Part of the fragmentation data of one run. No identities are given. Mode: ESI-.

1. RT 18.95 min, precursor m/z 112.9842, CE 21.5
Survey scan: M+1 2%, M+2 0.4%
mz_array: [68.994, 112.984]
intensity_array: [100, 9]

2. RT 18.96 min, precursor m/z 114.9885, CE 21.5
mz_array: [68.994, 71.008, 71.012, 94.021, 97.930, 99.924, 114.988]
intensity_array: [38, 12, 7, 4, 15, 100, 7]

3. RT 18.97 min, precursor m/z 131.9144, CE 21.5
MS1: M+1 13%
mz_array: [99.924, 100.932, 115.919]
intensity_array: [11, 4, 100]

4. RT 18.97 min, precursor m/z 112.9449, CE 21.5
mz_array: [68.994, 70.102]
intensity_array: [100, 2]

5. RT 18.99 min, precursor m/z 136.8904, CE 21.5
mz_array: [89.000, 93.033, 93.044, 136.891]
intensity_array: [3, 15, 11, 100]

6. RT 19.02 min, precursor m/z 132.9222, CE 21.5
mz_array: [100.932, 115.919, 116.920, 132.922]
intensity_array: [6, 100, 4, 20]

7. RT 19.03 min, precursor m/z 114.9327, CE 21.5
mz_array: [51.074, 68.994, 97.930, 99.924, 114.933]
intensity_array: [3, 39, 9, 58, 100]

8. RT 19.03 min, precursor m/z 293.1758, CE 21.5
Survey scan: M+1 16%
mz_array: [74.953, 112.984, 116.966, 120.886, 220.147, 221.154, 236.106, 260.878, 270.303, 293.177]
intensity_array: [11, 18, 13, 12, 17, 74, 100, 73, 13, 51]

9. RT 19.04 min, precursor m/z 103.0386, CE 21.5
mz_array: [57.033, 59.049, 83.879, 100.924, 103.039]
intensity_array: [100, 21, 14, 21, 51]

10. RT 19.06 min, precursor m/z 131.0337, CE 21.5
mz_array: [57.938, 69.033, 85.065, 87.044, 99.924, 113.925, 131.034]
intensity_array: [9, 11, 10, 33, 34, 100, 14]

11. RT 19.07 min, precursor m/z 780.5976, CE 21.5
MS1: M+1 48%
mz_array: [68.994, 112.984]
intensity_array: [11, 100]

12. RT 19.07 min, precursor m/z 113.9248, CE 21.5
mz_array: [50.936, 68.994, 69.998, 97.930, 113.925]
intensity_array: [2, 100, 97, 7, 85]

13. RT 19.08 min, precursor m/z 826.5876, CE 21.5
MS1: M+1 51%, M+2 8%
mz_array: [70.313, 72.208, 100.932, 115.919, 158.974, 194.719, 243.544]
intensity_array: [16, 3, 14, 39, 100, 2, 2]

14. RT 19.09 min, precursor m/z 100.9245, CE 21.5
mz_array: [70.829, 100.925]
intensity_array: [14, 100]

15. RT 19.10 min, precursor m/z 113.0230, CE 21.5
mz_array: [68.994]
intensity_array: [100]

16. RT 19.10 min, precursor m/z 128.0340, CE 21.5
mz_array: [69.912, 86.753, 91.438, 128.034]
intensity_array: [84, 9, 8, 100]

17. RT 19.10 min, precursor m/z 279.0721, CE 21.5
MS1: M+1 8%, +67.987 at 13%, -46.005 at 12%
mz_array: [55.007, 129.018, 173.009, 234.912]
intensity_array: [18, 100, 27, 28]

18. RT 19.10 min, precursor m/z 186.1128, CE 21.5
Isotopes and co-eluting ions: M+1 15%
mz_array: [70.898, 116.027, 125.096, 127.889, 142.897, 158.892, 186.113]
intensity_array: [20, 4, 93, 4, 16, 24, 100]

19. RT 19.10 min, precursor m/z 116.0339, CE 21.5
mz_array: [70.605, 99.924]
intensity_array: [16, 100]

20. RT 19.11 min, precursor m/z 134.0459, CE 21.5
mz_array: [70.878, 105.961, 116.919, 117.918, 134.046]
intensity_array: [35, 6, 93, 18, 100]

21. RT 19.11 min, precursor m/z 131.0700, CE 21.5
mz_array: [85.064, 87.044, 98.937, 99.924, 113.925, 123.875, 131.070]
intensity_array: [37, 66, 17, 71, 100, 14, 58]

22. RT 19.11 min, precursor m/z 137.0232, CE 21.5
mz_array: [55.903, 93.033, 93.044, 137.024]
intensity_array: [20, 100, 35, 100]

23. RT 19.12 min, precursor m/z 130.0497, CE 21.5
mz_array: [53.153, 54.261, 62.401, 70.680, 81.096, 87.044, 94.434, 98.179, 113.925]
intensity_array: [16, 14, 15, 100, 15, 27, 16, 15, 57]

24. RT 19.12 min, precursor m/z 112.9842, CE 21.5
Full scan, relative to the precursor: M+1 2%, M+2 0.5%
mz_array: [68.994, 112.984]
intensity_array: [100, 10]

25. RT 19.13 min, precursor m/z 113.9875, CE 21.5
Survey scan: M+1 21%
mz_array: [64.890, 68.994, 69.998, 97.930, 113.988]
intensity_array: [3, 100, 87, 10, 17]

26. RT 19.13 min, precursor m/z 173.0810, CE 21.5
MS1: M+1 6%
mz_array: [52.042, 59.012, 70.911, 97.019, 111.080, 115.919, 116.927, 173.081]
intensity_array: [4, 7, 18, 3, 60, 5, 7, 100]

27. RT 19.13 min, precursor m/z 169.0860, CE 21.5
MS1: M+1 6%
mz_array: [71.042, 71.049, 97.064, 123.080, 125.096, 169.086]
intensity_array: [29, 8, 6, 7, 100, 34]

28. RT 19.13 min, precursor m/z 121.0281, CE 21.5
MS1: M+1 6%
mz_array: [53.011, 59.029, 121.028]
intensity_array: [3, 3, 100]

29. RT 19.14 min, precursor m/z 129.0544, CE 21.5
mz_array: [85.028, 99.924, 102.069, 107.017]
intensity_array: [100, 68, 63, 52]

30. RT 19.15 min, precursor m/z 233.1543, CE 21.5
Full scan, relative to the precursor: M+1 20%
mz_array: [157.884, 200.939, 201.941, 219.137, 233.154]
intensity_array: [1, 3, 2, 3, 100]

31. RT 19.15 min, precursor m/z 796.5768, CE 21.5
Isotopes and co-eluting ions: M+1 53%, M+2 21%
mz_array: [70.956, 100.932, 115.919, 158.974, 277.218, 796.584]
intensity_array: [5, 16, 43, 100, 8, 3]

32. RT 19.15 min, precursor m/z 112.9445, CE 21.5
mz_array: [68.994]
intensity_array: [100]

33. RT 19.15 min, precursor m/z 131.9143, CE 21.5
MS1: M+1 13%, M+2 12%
mz_array: [70.914, 70.918, 99.924, 100.932, 115.919, 128.928]
intensity_array: [7, 4, 11, 5, 100, 2]

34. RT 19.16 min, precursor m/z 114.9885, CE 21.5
mz_array: [58.953, 68.994, 70.102, 97.930, 99.924, 114.988]
intensity_array: [3, 46, 24, 11, 100, 6]

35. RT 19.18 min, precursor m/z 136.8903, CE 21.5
mz_array: [71.073, 71.077, 93.033, 93.044, 136.890]
intensity_array: [11, 6, 13, 9, 100]

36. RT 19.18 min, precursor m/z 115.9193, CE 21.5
mz_array: [70.723, 99.924, 115.919]
intensity_array: [1, 11, 100]

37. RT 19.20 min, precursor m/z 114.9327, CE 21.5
mz_array: [50.005, 68.994, 70.915, 71.048, 97.930, 99.924, 111.077, 114.933]
intensity_array: [3, 36, 15, 4, 8, 54, 3, 100]

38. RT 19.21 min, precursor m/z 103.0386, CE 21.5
mz_array: [57.033, 59.048, 77.942, 100.924, 103.038]
intensity_array: [100, 14, 11, 16, 32]

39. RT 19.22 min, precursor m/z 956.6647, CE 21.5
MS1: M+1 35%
mz_array: [68.994, 112.984]
intensity_array: [12, 100]

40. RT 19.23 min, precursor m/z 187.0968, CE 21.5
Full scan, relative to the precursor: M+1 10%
mz_array: [99.925, 109.116, 113.925, 125.096, 142.897, 143.898, 158.892, 159.893, 187.097]
intensity_array: [4, 2, 3, 40, 11, 12, 15, 20, 100]

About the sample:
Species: Solanum lycopersicum
Instrument: Thermo Q Exactive Plus Orbitrap
Preparation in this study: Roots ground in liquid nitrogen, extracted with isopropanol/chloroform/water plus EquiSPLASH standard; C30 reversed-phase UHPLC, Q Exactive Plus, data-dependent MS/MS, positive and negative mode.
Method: C30 reversed phase, negative mode
Material: roots
Strain: Moneymaker
Treatment: hypoxia (48 h waterlogging)
Extract: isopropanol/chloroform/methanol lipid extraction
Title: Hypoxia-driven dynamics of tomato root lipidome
